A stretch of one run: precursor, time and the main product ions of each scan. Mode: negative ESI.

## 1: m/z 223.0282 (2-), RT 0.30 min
mz,intensity
59.0124,100
141.0158,31
223.0280,16

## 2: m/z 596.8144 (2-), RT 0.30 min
mz,intensity
92.9265,100
94.9237,75
150.8852,13
210.8416,44
256.8509,21
258.8475,19
259.1938,9
268.8016,23
314.8090,10
316.8060,13

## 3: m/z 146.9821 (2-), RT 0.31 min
mz,intensity
89.0230,100

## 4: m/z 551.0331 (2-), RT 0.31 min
mz,intensity
59.0124,24
92.9266,7
94.9236,6
116.9712,6
141.0158,100
152.8829,2
222.9361,14
223.0197,7
268.8020,2
304.9406,7

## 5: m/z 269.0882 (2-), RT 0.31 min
mz,intensity
89.0230,30
92.9266,100
94.9237,66
150.8856,7
152.8826,10

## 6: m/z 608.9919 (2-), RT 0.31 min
mz,intensity
59.0124,7
92.9266,16
94.9237,6
116.9712,100
141.0158,24
198.8916,20
198.9751,7
222.9364,9
280.8957,17
280.9787,7

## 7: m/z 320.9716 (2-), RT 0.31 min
mz,intensity
59.0123,16
74.9605,3
92.9267,9
94.9240,5
96.9206,17
114.7186,2
116.9712,100
141.0159,10
193.2033,2
238.8822,2

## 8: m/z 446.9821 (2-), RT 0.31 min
mz,intensity
59.0123,11
65.7129,2
92.9266,10
94.9235,16
116.9711,7
118.9682,100
141.0159,8
200.8886,14
201.0243,6
282.8923,3

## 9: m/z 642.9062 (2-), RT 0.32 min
mz,intensity
92.9266,100
94.9238,7
116.9712,23
198.8919,12
232.8894,14
256.8509,21
280.8948,7
314.8940,6
338.8546,6
455.8874,6

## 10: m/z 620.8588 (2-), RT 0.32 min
mz,intensity
92.9267,100
94.9237,90
152.8825,17
174.3342,9
198.8918,16
210.8416,33
256.8518,16
258.8480,29
292.8446,11
316.8077,20

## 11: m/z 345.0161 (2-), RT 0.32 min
mz,intensity
59.0124,70
92.9266,5
99.0052,7
141.0158,100
146.9818,4
180.9250,2
181.0089,3
269.4836,2
286.2930,2

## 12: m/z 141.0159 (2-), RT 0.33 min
mz,intensity
59.0124,100

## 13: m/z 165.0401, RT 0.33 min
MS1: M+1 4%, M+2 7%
mz,intensity
74.9893,6
75.0073,3
91.0206,4
93.0000,7
149.0085,100
165.0400,15

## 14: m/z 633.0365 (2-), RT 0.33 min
mz,intensity
59.0124,20
92.1529,2
92.9268,4
116.9714,7
141.0158,100
222.9363,24
223.0195,11
246.9821,4
304.9401,18
305.0244,5

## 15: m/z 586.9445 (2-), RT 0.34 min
mz,intensity
92.9267,17
94.9236,100
116.9711,43
118.9683,25
198.8914,13
200.8884,22
258.8488,28
258.9317,17
282.8911,8
340.8507,9

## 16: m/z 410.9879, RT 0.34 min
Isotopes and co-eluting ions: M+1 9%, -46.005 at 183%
mz,intensity
59.0124,41
92.9266,4
93.0087,4
141.0158,81
164.9771,4
209.1296,3
246.9812,100
328.9867,4

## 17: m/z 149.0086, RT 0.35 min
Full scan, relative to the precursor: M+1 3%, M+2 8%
mz,intensity
59.0123,6
65.0131,3
65.9971,2
71.0125,2
73.0279,2
74.9893,5
89.0229,21
92.9999,6
141.9444,2
149.0085,100

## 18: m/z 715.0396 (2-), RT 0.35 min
mz,intensity
59.0124,18
116.9713,10
141.0158,100
222.9363,33
223.0187,15
246.9817,6
304.9405,31
305.0215,13
386.9448,12
687.5659,4

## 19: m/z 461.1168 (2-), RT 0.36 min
mz,intensity
89.0414,82
92.9265,62
116.9711,59
141.0156,10
281.0165,22
282.9947,9
339.0026,11
355.0331,8
371.0660,100
445.0882,10

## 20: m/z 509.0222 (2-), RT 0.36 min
mz,intensity
59.0124,28
116.9712,5
141.0158,100
163.0643,3
164.1030,3
180.9244,3
222.9365,12
223.0196,4
246.9812,7
262.9274,3

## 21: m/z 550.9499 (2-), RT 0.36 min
mz,intensity
59.0124,28
116.9711,9
141.0158,100
222.9363,18
223.0191,7
246.9815,3
304.9402,10

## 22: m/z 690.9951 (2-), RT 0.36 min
mz,intensity
92.9267,8
116.9711,100
141.0160,22
198.8919,17
198.9752,12
222.9364,15
280.8956,17
280.9783,11
304.9409,12
362.8979,11

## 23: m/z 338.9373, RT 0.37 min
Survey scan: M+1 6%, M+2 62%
mz,intensity
92.9266,100
116.9712,25
198.8922,3

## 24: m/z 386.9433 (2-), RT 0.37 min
mz,intensity
59.0124,56
116.9711,7
141.0158,100
222.9361,8

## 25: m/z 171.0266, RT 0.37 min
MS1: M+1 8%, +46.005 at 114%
mz,intensity
89.0230,100
95.0601,2

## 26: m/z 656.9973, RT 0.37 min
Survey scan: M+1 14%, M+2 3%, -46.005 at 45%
mz,intensity
59.0122,6
141.0157,24
150.9193,4
158.1916,5
164.1233,5
246.8987,6
246.9810,100
328.9850,62
347.7430,5
410.9864,6

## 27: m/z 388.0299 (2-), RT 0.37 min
mz,intensity
59.0124,66
60.0157,16
116.9714,6
141.0157,100
142.0193,56
180.7739,6
184.9350,5
345.8909,5
389.7733,6

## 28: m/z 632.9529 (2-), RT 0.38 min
mz,intensity
59.0124,21
116.9713,13
141.0158,100
222.9363,30
223.0194,8
246.9816,6
304.9397,27
305.0238,5
328.9851,3
386.9438,4

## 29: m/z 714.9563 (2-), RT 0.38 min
mz,intensity
59.0123,22
116.9716,8
141.0157,100
165.1415,5
222.9364,36
223.0196,15
253.3984,5
304.9399,37
328.9852,8
386.9438,12

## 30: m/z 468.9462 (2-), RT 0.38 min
mz,intensity
59.0124,40
116.9713,7
141.0158,100
222.9364,14
223.0201,4
304.9396,3

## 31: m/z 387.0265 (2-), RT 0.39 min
mz,intensity
59.0124,56
116.9712,9
141.0158,100
222.9362,11

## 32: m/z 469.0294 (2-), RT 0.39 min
mz,intensity
59.0124,42
116.9710,8
141.0158,100
222.9363,15
223.0196,4
304.9401,5

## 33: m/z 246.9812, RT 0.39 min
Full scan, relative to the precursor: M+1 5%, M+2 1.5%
mz,intensity
59.0124,100
68.9944,3
96.8948,2
99.0050,3
141.0158,53
165.0404,5
166.9929,8
226.9441,4

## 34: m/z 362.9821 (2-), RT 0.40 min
mz,intensity
59.0123,6
92.9265,7
116.9712,100
141.0162,7
198.8915,7

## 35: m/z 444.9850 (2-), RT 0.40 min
mz,intensity
59.0124,6
92.9268,7
116.9712,100
141.0157,14
198.8916,13
198.9756,6
258.5789,3
259.3539,3
280.8932,4
409.0965,3

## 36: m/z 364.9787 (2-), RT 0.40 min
mz,intensity
59.0124,21
94.9238,14
113.8879,4
118.9682,100
123.1262,4
141.0162,5
174.8581,5
200.8888,14
201.0246,34
233.0171,5

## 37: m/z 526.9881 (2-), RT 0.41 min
mz,intensity
116.9711,100
141.0158,13
198.8921,12
198.9754,6
352.4585,6
366.4385,6
376.1688,7
376.2155,6
402.0703,7
443.9637,6

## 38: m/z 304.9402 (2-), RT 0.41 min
mz,intensity
59.0124,100
116.9712,6
141.0158,72
222.9370,3
223.0284,4

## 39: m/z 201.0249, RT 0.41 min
mz,intensity
59.0124,100
94.9237,4
118.9684,10
157.0349,4
159.0141,5
201.0251,10

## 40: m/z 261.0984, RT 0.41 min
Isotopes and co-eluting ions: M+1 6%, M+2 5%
mz,intensity
85.0409,5
92.9999,6
96.9204,6
150.9877,100
243.0878,21
245.0670,6
261.0985,78

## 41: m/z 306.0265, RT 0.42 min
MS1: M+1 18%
mz,intensity
56.0465,8
59.0124,100
60.0159,26
61.0147,9
76.0553,12
102.8589,11
141.0158,50
142.0194,44
161.0861,12
300.6888,12

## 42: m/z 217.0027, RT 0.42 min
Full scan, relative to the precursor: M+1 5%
mz,intensity
59.0124,100
94.9241,6
174.9913,36
217.0032,14

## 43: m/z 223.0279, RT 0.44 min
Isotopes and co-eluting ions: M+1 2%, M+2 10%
mz,intensity
59.0124,71
74.9892,5
92.9999,4
116.9711,2
141.0158,22
149.0084,4
206.9964,2
223.0279,100

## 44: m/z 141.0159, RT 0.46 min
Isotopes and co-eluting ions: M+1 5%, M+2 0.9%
mz,intensity
59.0124,100

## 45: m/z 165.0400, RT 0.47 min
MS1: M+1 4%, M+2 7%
mz,intensity
74.9893,6
91.0207,4
93.0000,7
149.0085,100
165.0399,16

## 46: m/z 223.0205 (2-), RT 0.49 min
mz,intensity
59.0124,100
74.9893,11
93.0001,11
141.0157,29
149.0088,12
206.9970,8
241.0386,8

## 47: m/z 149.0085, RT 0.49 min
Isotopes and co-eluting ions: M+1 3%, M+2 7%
mz,intensity
65.0130,4
65.9971,2
67.0289,2
74.9892,6
91.0288,3
92.9998,8
105.0448,2
108.0437,2
131.0605,3
149.0085,100

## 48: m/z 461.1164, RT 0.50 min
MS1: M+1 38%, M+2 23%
mz,intensity
51.9597,4
89.0414,94
277.7404,5
281.0155,28
282.9949,9
339.0033,18
371.0662,100
445.0829,8

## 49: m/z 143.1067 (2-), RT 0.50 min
mz,intensity
59.0123,15
61.0166,10
61.9869,3
85.0028,21
90.8626,2
99.0807,3
115.9192,3
116.1785,2
143.1066,100
154.3501,2

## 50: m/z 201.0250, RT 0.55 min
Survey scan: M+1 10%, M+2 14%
mz,intensity
59.0124,100
157.0345,5
159.0138,5
201.0249,13

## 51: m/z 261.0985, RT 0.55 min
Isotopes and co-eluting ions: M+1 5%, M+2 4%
mz,intensity
74.9896,10
150.9876,100
243.0878,39
245.0683,10
261.0982,87

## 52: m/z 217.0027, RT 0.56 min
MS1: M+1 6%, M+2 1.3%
mz,intensity
59.0124,100
115.1367,2
132.9809,4
174.9917,35
217.0027,13

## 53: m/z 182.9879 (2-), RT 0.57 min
mz,intensity
64.0320,2
68.9943,58
76.0197,2
112.9843,100
135.7960,2

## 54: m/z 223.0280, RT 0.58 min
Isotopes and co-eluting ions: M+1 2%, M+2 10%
mz,intensity
59.0124,9
74.9893,4
93.0000,4
141.0156,3
149.0084,4
206.9966,2
223.0280,100

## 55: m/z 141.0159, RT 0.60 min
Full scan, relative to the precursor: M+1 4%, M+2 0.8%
mz,intensity
59.0124,100

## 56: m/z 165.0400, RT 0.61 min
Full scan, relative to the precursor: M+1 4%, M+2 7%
mz,intensity
74.9893,5
91.0207,5
93.0000,7
149.0085,100
165.0399,16

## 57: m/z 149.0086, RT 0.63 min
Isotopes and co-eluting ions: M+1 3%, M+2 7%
mz,intensity
65.0130,8
65.9971,4
74.9894,4
84.0442,3
91.0288,5
93.0000,5
107.0598,4
108.0442,3
143.0748,3
149.0086,100

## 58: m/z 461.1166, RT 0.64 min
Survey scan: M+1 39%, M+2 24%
mz,intensity
57.0362,4
89.0415,82
114.9686,5
281.0165,30
286.1460,6
325.1615,6
339.0040,19
371.0663,100

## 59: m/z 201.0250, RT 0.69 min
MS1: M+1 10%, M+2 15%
mz,intensity
59.0124,100
157.0347,6
159.0141,7
201.0250,12

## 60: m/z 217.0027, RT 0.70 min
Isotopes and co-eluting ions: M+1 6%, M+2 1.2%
mz,intensity
59.0124,100
132.9807,2
174.9915,40
217.0027,21

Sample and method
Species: Homo sapiens
Instrument: Thermo Scientific Q Exactive Orbitrap
Method: lipidomics negative mode
Clinical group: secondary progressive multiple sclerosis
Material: cerebrospinal fluid
Time: 1 month after transplantation
Treatment: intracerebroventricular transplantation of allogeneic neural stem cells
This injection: time group: FU1
Title: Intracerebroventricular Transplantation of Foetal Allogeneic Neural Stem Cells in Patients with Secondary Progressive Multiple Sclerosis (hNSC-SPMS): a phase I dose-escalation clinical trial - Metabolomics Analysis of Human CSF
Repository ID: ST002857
